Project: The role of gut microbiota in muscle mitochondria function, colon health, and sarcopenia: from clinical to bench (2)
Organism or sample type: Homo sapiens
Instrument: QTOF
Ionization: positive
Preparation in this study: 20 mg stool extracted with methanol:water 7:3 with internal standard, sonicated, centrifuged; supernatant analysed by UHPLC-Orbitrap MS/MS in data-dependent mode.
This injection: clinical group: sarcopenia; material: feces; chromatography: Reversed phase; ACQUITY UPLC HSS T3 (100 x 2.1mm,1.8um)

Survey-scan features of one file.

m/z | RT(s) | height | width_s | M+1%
271.025 | 321 | 6.7e2 | 3 | -
365.193 | 321 | 6.3e2 | 39 | -
347.011 | 321 | 4.1e2 | 2 | -
547.326 | 322 | 4.1e2 | 4 | -
401.336 | 322 | 3.5e2 | 4 | -
291.157 | 322 | 2.7e2 | 6 | -
95.085 | 322 | 5.3e2 | 71 | -
448.305 | 322 | 3.5e2 | 4 | -
378.248 | 323 | 3.9e2 | 56 | -
321.168 | 323 | 3.9e2 | 40 | -
549.338 | 323 | 2.9e2 | 7 | -
359.269 | 323 | 3.9e2 | 2 | -
193.121 | 324 | 3.4e2 | 11 | -
216.196 | 324 | 7.0e2 | 3 | -
367.209 | 325 | 1.0e3 | 7 | -
529.889 | 325 | 3.0e2 | 7 | -
109.101 | 325 | 2.8e2 | 2 | -
130.159 | 325 | 4.4e2 | 130 | -
187.065 | 326 | 3.5e2 | 9 | -
307.189 | 326 | 7.7e2 | 51 | -
269.174 | 326 | 3.6e2 | 17 | -
363.187 | 327 | 4.7e2 | 6 | -
379.150 | 327 | 4.0e2 | 2 | -
347.182 | 327 | 5.4e2 | 86 | -
240.987 | 327 | 3.7e2 | 10 | -
301.155 | 328 | 2.9e2 | 4 | -
500.280 | 328 | 5.0e2 | 2 | -
255.159 | 328 | 4.8e2 | 40 | -
385.342 | 330 | 3.5e2 | 2 | -
339.178 | 330 | 3.2e2 | 7 | -
237.148 | 330 | 5.6e2 | 50 | -
334.294 | 330 | 3.4e2 | 2 | -
267.196 | 331 | 7.9e2 | 52 | -
317.150 | 331 | 7.3e2 | 11 | -
259.121 | 331 | 3.9e2 | 2 | -
207.159 | 331 | 3.1e2 | 7 | -
102.969 | 331 | 2.6e2 | 3 | -
274.145 | 331 | 9.6e2 | 3 | -
411.198 | 331 | 7.3e2 | 4 | -
353.230 | 332 | 5.5e2 | 6 | -
389.216 | 332 | 3.4e2 | 2 | -
247.169 | 332 | 3.0e2 | 6 | -
563.352 | 332 | 2.8e2 | 4 | -
331.165 | 332 | 3.8e2 | 7 | -
363.177 | 332 | 2.8e2 | 9 | -
239.164 | 333 | 7.7e2 | 34 | -
360.238 | 333 | 5.5e2 | 73 | -
293.172 | 333 | 2.5e2 | 5 | -
383.203 | 334 | 3.9e2 | 32 | -
529.889 | 334 | 2.9e2 | 7 | -
251.125 | 335 | 5.1e2 | 16 | -
300.157 | 335 | 8.7e2 | 3 | 34
211.133 | 335 | 8.1e2 | 4 | -
241.106 | 335 | 5.2e2 | 3 | -
381.187 | 335 | 3.0e2 | 9 | -
298.141 | 336 | 1.2e3 | 3 | -
377.279 | 336 | 6.1e2 | 4 | -
281.174 | 336 | 5.8e2 | 63 | -
123.081 | 336 | 2.9e2 | 4 | -
81.070 | 337 | 7.5e2 | 32 | -
500.238 | 337 | 5.2e2 | 2 | -
107.967 | 337 | 3.8e2 | 13 | -
99.980 | 337 | 3.8e2 | 57 | -
263.163 | 337 | 3.6e2 | 13 | -
269.174 | 337 | 2.9e2 | 5 | -
363.156 | 338 | 7.8e2 | 3 | -
261.101 | 338 | 3.4e2 | 12 | -
309.167 | 338 | 3.4e2 | 3 | -
130.024 | 338 | 1.1e3 | 3 | -
111.000 | 338 | 7.8e2 | 4 | -
264.232 | 338 | 3.5e2 | 2 | -
279.157 | 339 | 6.3e2 | 43 | -
349.175 | 339 | 6.2e2 | 7 | -
311.220 | 339 | 4.2e2 | 3 | -
93.058 | 339 | 3.7e2 | 2 | -
369.224 | 339 | 1.0e3 | 3 | -
249.146 | 339 | 5.8e2 | 58 | -
187.064 | 339 | 3.2e2 | 15 | -
428.269 | 340 | 5.5e2 | 4 | -
82.998 | 340 | 3.6e2 | 11 | -
396.325 | 341 | 1.1e3 | 3 | -
318.133 | 341 | 6.0e2 | 2 | -
338.967 | 341 | 5.3e2 | 38 | -
401.276 | 343 | 4.3e2 | 2 | -
365.316 | 344 | 7.6e2 | 3 | -
277.143 | 344 | 3.1e2 | 2 | -
127.075 | 344 | 2.9e2 | 4 | -
220.095 | 345 | 4.2e2 | 3 | -
339.178 | 345 | 2.6e2 | 13 | -
204.098 | 345 | 1.3e3 | 3 | -
319.165 | 345 | 6.5e2 | 29 | -
205.105 | 345 | 3.6e2 | 2 | -
225.148 | 345 | 3.0e2 | 2 | -
302.162 | 346 | 6.9e2 | 6 | -
303.134 | 346 | 3.3e2 | 2 | -
226.217 | 346 | 5.4e2 | 4 | -
244.226 | 347 | 5.3e2 | 3 | -
359.326 | 347 | 6.7e2 | 2 | -
355.245 | 347 | 4.6e2 | 2 | -
227.164 | 348 | 8.4e2 | 27 | -
